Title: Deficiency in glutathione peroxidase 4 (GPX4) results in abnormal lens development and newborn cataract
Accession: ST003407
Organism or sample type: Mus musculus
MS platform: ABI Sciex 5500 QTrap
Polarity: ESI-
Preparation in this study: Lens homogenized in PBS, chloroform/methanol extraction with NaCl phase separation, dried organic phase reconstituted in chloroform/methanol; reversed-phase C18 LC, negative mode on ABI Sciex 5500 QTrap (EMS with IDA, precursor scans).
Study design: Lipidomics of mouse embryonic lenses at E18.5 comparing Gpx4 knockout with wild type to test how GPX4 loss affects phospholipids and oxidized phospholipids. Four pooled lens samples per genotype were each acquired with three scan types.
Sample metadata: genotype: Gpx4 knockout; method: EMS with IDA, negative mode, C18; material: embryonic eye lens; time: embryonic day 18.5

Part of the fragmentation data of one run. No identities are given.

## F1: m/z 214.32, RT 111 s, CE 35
strong (>30%): 155.41
weak (<5%): 166.17 152.07

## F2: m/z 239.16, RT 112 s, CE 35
strong (>30%): 218.40 198.41 194.56 174.43 154.34 150.34
medium (5-30%): 190.43 170.72 164.28 134.18

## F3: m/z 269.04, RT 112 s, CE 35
strong (>30%): 228.33 224.48 206.60 180.41 118.41
medium (5-30%): 248.27 208.70 204.63 184.68 164.52

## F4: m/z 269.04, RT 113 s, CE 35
strong (>30%): 248.37 224.72 206.40 180.20
medium (5-30%): 224.29 222.82 186.36 184.21 180.76 144.20

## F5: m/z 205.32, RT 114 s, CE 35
strong (>30%): 186.48 184.57 164.37 160.36 158.43 140.33 120.38 116.47
medium (5-30%): 176.53 148.44

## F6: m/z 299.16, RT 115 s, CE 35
strong (>30%): 299.33 214.25

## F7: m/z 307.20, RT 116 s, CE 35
strong (>30%): 286.30 266.36 260.27 246.39 238.49 222.44 220.31 214.28 132.39 116.23

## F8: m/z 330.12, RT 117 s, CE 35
strong (>30%): 311.55 309.40 269.60 241.52 171.52 164.16 149.23 114.18 112.32 110.50

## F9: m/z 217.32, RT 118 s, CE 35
strong (>30%): 171.46
medium (5-30%): 196.42 176.62 156.17 154.98 152.58 128.24
weak (<5%): 172.10 170.22 109.10

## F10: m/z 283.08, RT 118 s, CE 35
strong (>30%): 264.70 262.38 242.32 236.39 222.18 216.26 198.20 196.07 194.40 178.50

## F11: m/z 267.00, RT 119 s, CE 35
strong (>30%): 246.34 226.34 222.46 216.29 206.46 202.26 198.45 182.15 166.20 162.36

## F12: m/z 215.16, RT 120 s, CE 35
strong (>30%): 156.32 155.31
medium (5-30%): 196.87 194.28 157.46
weak (<5%): 154.18

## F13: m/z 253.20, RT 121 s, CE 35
strong (>30%): 232.37 208.71 207.21 206.47 190.61
medium (5-30%): 234.37 224.74 214.68 168.48 164.40

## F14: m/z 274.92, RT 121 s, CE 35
strong (>30%): 254.22 234.49 190.37 180.49 120.36
medium (5-30%): 256.45 246.28 230.63 170.10 142.33

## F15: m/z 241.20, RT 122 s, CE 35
strong (>30%): 220.47 200.45 196.54 154.36 132.35
medium (5-30%): 192.17 156.44 136.38 130.31 116.34

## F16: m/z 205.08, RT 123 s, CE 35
strong (>30%): 184.35 164.36 160.38 140.36 116.40
medium (5-30%): 163.23 158.43 144.35 120.24 112.27

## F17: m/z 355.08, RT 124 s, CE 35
strong (>30%): 334.36 314.43 294.26 270.28 250.45 230.27 210.45 204.60
medium (5-30%): 306.45 208.29

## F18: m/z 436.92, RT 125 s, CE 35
strong (>30%): 416.40 396.41 376.52 356.51 350.47 336.45 332.54 316.41 312.47 272.50

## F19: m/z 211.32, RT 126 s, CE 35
strong (>30%): 211.20 190.33 172.57 170.33 166.24
medium (5-30%): 182.27 164.53 156.22 150.05 126.36

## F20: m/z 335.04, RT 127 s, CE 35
strong (>30%): 314.41 230.41
medium (5-30%): 316.54 294.39 246.66 234.62 210.35 204.32 186.37 122.28

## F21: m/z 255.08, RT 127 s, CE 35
strong (>30%): 234.40 214.17 194.45 170.61 170.10 152.41
medium (5-30%): 208.20 206.28 198.00 190.58

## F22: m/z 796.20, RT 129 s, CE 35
strong (>30%): 795.88 591.58 535.53 491.22 350.52
medium (5-30%): 525.42 523.56 445.53 402.33 304.51

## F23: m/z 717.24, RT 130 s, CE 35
strong (>30%): 696.80 676.67 656.51 572.64 492.46 460.32 412.47 388.33 384.37 352.28

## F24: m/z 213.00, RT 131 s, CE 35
strong (>30%): 197.29
medium (5-30%): 192.24 173.11 172.38 168.30 164.31 152.33 150.35
weak (<5%): 128.16 124.20

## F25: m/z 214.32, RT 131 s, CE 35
strong (>30%): 155.38
medium (5-30%): 157.18 156.35

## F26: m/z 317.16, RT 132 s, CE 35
strong (>30%): 296.43 276.35 232.30 228.37 202.68 192.24
medium (5-30%): 298.67 280.17 256.62 248.35

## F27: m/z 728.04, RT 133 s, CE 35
strong (>30%): 727.87 324.72 322.42 313.50
medium (5-30%): 667.56 647.68 504.36 351.45 310.57 220.69

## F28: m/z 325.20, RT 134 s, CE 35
strong (>30%): 196.85 196.25 183.32

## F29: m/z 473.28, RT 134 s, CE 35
strong (>30%): 456.72 204.46
medium (5-30%): 457.68 442.70 400.39

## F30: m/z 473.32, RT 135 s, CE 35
strong (>30%): 456.67 204.20
medium (5-30%): 457.69 442.53

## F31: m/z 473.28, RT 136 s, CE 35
strong (>30%): 457.67 456.62 204.61

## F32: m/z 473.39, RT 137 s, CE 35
strong (>30%): 456.71 442.69 204.51
medium (5-30%): 457.69 400.66 266.28

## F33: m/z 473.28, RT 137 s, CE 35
strong (>30%): 306.26

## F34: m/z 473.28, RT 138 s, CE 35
strong (>30%): 456.63
medium (5-30%): 392.29

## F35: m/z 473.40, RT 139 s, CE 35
strong (>30%): 472.70

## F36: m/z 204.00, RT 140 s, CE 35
strong (>30%): 166.07
medium (5-30%): 185.74 183.55 169.07 168.22 157.30
weak (<5%): 129.01

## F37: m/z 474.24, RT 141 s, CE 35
strong (>30%): 458.82 457.62 443.65 267.14

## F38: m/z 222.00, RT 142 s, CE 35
strong (>30%): 203.20
medium (5-30%): 203.81
weak (<5%): 222.38 204.38 185.41 119.08

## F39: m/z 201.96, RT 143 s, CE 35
strong (>30%): 202.02 164.16
medium (5-30%): 166.23

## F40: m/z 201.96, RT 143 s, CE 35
strong (>30%): 166.20 164.22
medium (5-30%): 202.17

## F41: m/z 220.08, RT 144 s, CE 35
strong (>30%): 201.22
medium (5-30%): 220.21
weak (<5%): 202.24 199.23 173.41 171.65

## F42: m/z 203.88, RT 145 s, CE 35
strong (>30%): 168.13 166.26
medium (5-30%): 183.60 175.32 166.99 158.16 157.22 143.29

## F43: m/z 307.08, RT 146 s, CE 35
strong (>30%): 286.42 266.34 262.54 242.32 216.36 214.32 202.38 182.28 152.32
medium (5-30%): 226.33

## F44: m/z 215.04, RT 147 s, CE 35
strong (>30%): 194.36 156.37 155.38
medium (5-30%): 157.10 154.31
weak (<5%): 196.14 124.11

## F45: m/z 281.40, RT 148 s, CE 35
strong (>30%): 281.14 263.15 176.70 160.13
medium (5-30%): 241.22 236.58 234.49 196.50 191.11 102.12

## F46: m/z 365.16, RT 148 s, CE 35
strong (>30%): 344.35 324.35 318.74 304.41 284.31
medium (5-30%): 346.35 316.55 194.28 149.99 130.32

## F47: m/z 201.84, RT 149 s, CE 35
strong (>30%): 166.09 164.14
medium (5-30%): 202.13 165.30

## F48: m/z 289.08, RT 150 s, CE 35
strong (>30%): 268.50 248.29 232.27 228.55
medium (5-30%): 242.36 240.33 198.08 182.62 164.42 134.28

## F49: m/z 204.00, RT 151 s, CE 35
strong (>30%): 203.90 168.00 166.19 157.33 143.38

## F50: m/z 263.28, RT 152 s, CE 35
strong (>30%): 242.30 222.32
medium (5-30%): 263.39 218.21 216.42 202.34 194.38 178.19 166.41 154.49

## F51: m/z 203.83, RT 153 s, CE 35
strong (>30%): 183.37 166.10 143.07
medium (5-30%): 168.31 167.26 158.38 123.21

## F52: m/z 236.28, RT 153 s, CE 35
strong (>30%): 199.47
medium (5-30%): 236.46 216.33 155.35 140.64
weak (<5%): 215.52 200.43 191.37 175.52 131.45

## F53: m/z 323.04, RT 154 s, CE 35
strong (>30%): 302.41 282.38 218.40 198.43 192.51
medium (5-30%): 304.42 262.31 238.53 234.34 178.24

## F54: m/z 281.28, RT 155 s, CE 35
strong (>30%): 260.40 240.35 220.35 196.40
medium (5-30%): 236.52 216.35 176.40 172.50 152.40 132.21

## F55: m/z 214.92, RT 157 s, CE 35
strong (>30%): 156.41
medium (5-30%): 196.04 186.25 174.39 166.25 158.61 157.32 155.29 154.26
weak (<5%): 136.10

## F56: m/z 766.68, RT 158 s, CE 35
strong (>30%): 766.66 565.16 563.16
medium (5-30%): 624.74 578.51 442.42 410.42 390.48 382.49 354.52

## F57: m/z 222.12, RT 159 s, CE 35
strong (>30%): 185.44
medium (5-30%): 222.22 203.34 201.43 186.55 181.73 155.33 135.60 119.24 111.84

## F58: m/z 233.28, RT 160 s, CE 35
strong (>30%): 214.41 212.51 204.36 186.31
medium (5-30%): 215.43 192.36 186.83 145.08 144.12 128.44

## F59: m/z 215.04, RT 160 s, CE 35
strong (>30%): 156.48
medium (5-30%): 170.55 155.53 154.46
weak (<5%): 168.18

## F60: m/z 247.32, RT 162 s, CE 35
strong (>30%): 226.71 206.25 202.58 201.34 200.56 198.37 186.62 156.53 139.94
medium (5-30%): 118.24

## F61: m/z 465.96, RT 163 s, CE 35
strong (>30%): 445.44 425.43 405.51 341.45 319.32 306.62 301.41 292.63 220.57 214.67

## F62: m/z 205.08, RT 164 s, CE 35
strong (>30%): 205.19 184.38 164.37 144.33 140.27 120.27 116.27
medium (5-30%): 160.81 160.18 136.38

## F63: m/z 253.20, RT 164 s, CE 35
strong (>30%): 232.22 208.38 168.29
medium (5-30%): 214.50 188.61 174.28 144.69 140.34 132.48 120.01

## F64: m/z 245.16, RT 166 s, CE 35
strong (>30%): 224.27 216.36 204.43 180.40
medium (5-30%): 198.62 178.42 176.29 160.48 154.44 134.38

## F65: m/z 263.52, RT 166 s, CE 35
strong (>30%): 263.40 109.33
medium (5-30%): 243.22 227.67 223.08 199.56 183.45 171.42 122.26
weak (<5%): 165.26

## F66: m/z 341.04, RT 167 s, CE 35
strong (>30%): 320.45 300.45 294.61 254.50 236.29 216.35
medium (5-30%): 321.19 232.32 196.35 162.01

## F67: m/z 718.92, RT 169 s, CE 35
strong (>30%): 718.69 698.69 658.56 618.70 514.42 446.44 430.50 426.47 358.34 338.53

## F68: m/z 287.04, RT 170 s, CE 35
strong (>30%): 232.26 132.35
medium (5-30%): 266.29 246.26 240.47 233.18 226.30 206.43 182.37 112.24

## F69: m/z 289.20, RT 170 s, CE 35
strong (>30%): 268.51 248.44 242.69 234.27 232.38 154.45
medium (5-30%): 233.18 228.34 216.15 182.22

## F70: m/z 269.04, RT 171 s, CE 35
strong (>30%): 248.42 228.35 164.49
medium (5-30%): 250.70 220.42 208.48 204.36 184.50 160.44 120.24

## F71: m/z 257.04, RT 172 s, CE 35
strong (>30%): 238.48 236.38 216.31 210.30 196.42 154.25
medium (5-30%): 208.45 192.30 166.36 152.38

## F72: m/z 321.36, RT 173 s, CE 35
strong (>30%): 300.47 147.30
medium (5-30%): 321.46 303.16 280.42 260.36 240.26 236.36 216.37 196.35

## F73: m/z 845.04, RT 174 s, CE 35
strong (>30%): 804.72 640.70 600.52 558.04 460.47 404.32 384.45 356.45 336.52 302.33

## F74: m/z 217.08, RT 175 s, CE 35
strong (>30%): 196.35 176.38 156.34 152.39 148.36 132.34
medium (5-30%): 217.26 166.29 146.35 112.32

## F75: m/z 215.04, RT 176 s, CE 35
strong (>30%): 156.38 155.36
medium (5-30%): 194.37 170.05 166.27 158.53 157.34 154.27 134.37

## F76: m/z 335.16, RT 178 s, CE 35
strong (>30%): 314.50 230.43
medium (5-30%): 335.49 316.48 294.36 274.38 248.42 210.31 186.37 182.40

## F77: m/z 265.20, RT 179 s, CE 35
strong (>30%): 244.43 216.40 178.28 112.27 110.28 109.33
medium (5-30%): 224.29 196.36 176.34 148.34

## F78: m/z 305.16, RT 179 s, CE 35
strong (>30%): 284.40 264.32 260.51 244.40 220.40 216.42 202.93 200.35 180.40 154.30

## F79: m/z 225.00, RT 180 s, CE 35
strong (>30%): 204.38 184.40
medium (5-30%): 206.54 180.39 176.29 164.73 162.74 140.28 130.33 110.16

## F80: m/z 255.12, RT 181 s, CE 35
strong (>30%): 234.39 214.23 170.45 166.60 158.29
medium (5-30%): 236.32 216.84 194.54 186.58 152.36

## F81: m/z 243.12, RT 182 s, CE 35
strong (>30%): 227.18 222.44 202.59 198.83 182.37 180.55 156.46 128.38
medium (5-30%): 179.52 116.23

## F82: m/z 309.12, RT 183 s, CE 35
strong (>30%): 288.42 224.30 204.33 135.29
medium (5-30%): 268.33 248.30 244.38 240.60 208.40 205.26

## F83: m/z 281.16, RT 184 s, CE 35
strong (>30%): 281.03 260.43 240.19 234.27 232.24 216.66 192.36 176.52
medium (5-30%): 196.43 166.53

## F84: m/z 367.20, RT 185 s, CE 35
strong (>30%): 346.39 326.39 306.49 262.57 242.44 232.38 222.46
medium (5-30%): 366.88 320.56 294.47

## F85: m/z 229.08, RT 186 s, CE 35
strong (>30%): 210.58 208.33 188.36 184.45 182.34 180.32 142.34
medium (5-30%): 229.40 166.34 160.60

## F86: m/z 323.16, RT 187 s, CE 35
strong (>30%): 302.43 278.38 198.39 178.25
medium (5-30%): 258.52 254.39 242.51 238.39 216.45 192.28

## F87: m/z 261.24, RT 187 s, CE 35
strong (>30%): 214.51
medium (5-30%): 240.27 172.35 156.38 154.19
weak (<5%): 220.29 216.35 213.49 212.24 136.32

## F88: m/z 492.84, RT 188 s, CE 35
strong (>30%): 492.49 318.42
medium (5-30%): 472.43 452.39 432.32 348.61 328.41 326.43 304.34 300.29

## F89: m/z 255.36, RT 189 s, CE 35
strong (>30%): 234.35 214.28 210.58 170.26 158.26
medium (5-30%): 236.10 194.43 157.10 155.27 152.41

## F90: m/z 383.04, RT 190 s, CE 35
strong (>30%): 362.59 342.43 322.40 314.52 302.45 298.21 258.31 171.36
medium (5-30%): 318.43 166.41

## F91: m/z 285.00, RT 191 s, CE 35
strong (>30%): 264.37 244.43 238.61 224.36 216.28 196.55 182.43 180.39 154.32 148.31

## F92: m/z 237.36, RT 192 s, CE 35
strong (>30%): 237.39 216.40 208.67 196.31 156.37 104.29
medium (5-30%): 217.30 168.32 152.28 131.93

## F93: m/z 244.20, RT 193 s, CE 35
strong (>30%): 243.90 225.44 223.48 199.43 198.46 197.48 153.31 135.34 117.14
medium (5-30%): 131.15

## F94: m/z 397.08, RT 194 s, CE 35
strong (>30%): 376.41 356.35 336.29 316.54
medium (5-30%): 328.41 314.42 308.29 296.41 272.38 244.01

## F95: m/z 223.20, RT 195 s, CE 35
strong (>30%): 202.46 194.40 182.45 178.37 158.40 154.25 120.31 116.25
medium (5-30%): 140.31 137.09

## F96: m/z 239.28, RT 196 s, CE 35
strong (>30%): 218.36 198.38 194.48 170.33 154.32 130.18
medium (5-30%): 220.41 178.32 174.33 156.55

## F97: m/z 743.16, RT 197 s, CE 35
strong (>30%): 742.81 702.60 682.54 598.66 518.51 474.44 458.45 408.47 378.33 342.50

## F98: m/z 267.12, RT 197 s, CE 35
strong (>30%): 246.30 226.07 218.26 206.08 182.34 178.42 164.22 162.37
medium (5-30%): 198.35 156.48

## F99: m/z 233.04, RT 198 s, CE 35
strong (>30%): 214.43
medium (5-30%): 212.31 204.39 192.35 186.26 160.57 132.26

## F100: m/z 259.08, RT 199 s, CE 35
strong (>30%): 238.38 218.53 196.32 194.23 186.56 174.27 154.30
medium (5-30%): 230.51 192.37 142.33

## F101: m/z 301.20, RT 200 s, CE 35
strong (>30%): 280.26 260.30 254.39 240.45 232.15 214.57 198.42 196.55 176.38
medium (5-30%): 216.21

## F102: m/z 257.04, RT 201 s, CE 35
strong (>30%): 236.37 216.37 210.32 196.33 172.45 154.25
medium (5-30%): 194.29 192.38 152.39 124.20

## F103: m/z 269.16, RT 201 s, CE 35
strong (>30%): 248.35 228.37 184.49 164.30 160.32
medium (5-30%): 224.54 208.34 204.23 188.40 182.41

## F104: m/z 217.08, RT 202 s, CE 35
strong (>30%): 198.51 196.37 176.32 154.64 152.21 132.46 110.47 104.18
medium (5-30%): 156.50 124.66

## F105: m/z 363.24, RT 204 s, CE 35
strong (>30%): 342.49 322.55 316.67 302.46 147.34
medium (5-30%): 334.58 317.71 262.54 258.46 256.92

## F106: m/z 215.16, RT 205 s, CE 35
strong (>30%): 156.46
medium (5-30%): 194.28 158.51 155.28 154.30
weak (<5%): 196.17

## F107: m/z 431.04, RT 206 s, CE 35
strong (>30%): 412.29 410.31 390.41 370.45 350.30 330.44 326.43 310.36 306.41 266.35

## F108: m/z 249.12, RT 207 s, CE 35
strong (>30%): 249.38 228.25 208.60 204.58 184.32 164.33 138.26 116.18
medium (5-30%): 168.28 160.09

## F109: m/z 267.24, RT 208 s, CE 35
strong (>30%): 246.25 226.36 222.57 208.56 206.29 198.21 182.63 178.19 162.37 158.30

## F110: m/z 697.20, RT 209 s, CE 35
strong (>30%): 656.47 616.53 472.38 448.33 430.47 428.39 414.11 408.49 379.70 302.28

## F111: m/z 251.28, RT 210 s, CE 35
strong (>30%): 251.00 230.51 222.37 214.52 210.51 190.10
medium (5-30%): 232.38 206.36 202.33 186.38

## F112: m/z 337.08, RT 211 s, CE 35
strong (>30%): 318.32 316.46 276.35 232.39 118.34
medium (5-30%): 256.30 208.25 204.37 192.37 182.35

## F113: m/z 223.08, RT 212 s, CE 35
strong (>30%): 202.35 194.14 182.40 180.46 178.36 158.76 158.22 154.16 140.40 116.31

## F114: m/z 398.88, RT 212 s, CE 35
strong (>30%): 398.50 380.38 378.37 318.44
medium (5-30%): 358.40 338.50 334.45 294.37 274.58 254.21

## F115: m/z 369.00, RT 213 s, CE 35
strong (>30%): 348.40 328.47 308.43 244.42
medium (5-30%): 310.42 304.41 300.26 264.35 224.45 130.32

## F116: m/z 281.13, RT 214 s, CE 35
strong (>30%): 260.24 240.38 234.52 216.36 148.56
medium (5-30%): 252.41 232.35 220.55 152.44 136.20

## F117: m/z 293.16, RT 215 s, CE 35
strong (>30%): 274.19
medium (5-30%): 293.16 272.35 252.31 248.48 232.23 220.51 212.27 192.67 188.29

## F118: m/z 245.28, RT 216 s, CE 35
strong (>30%): 224.37 204.26 184.33 180.34
medium (5-30%): 245.39 226.62 216.48 198.33 178.39 164.07
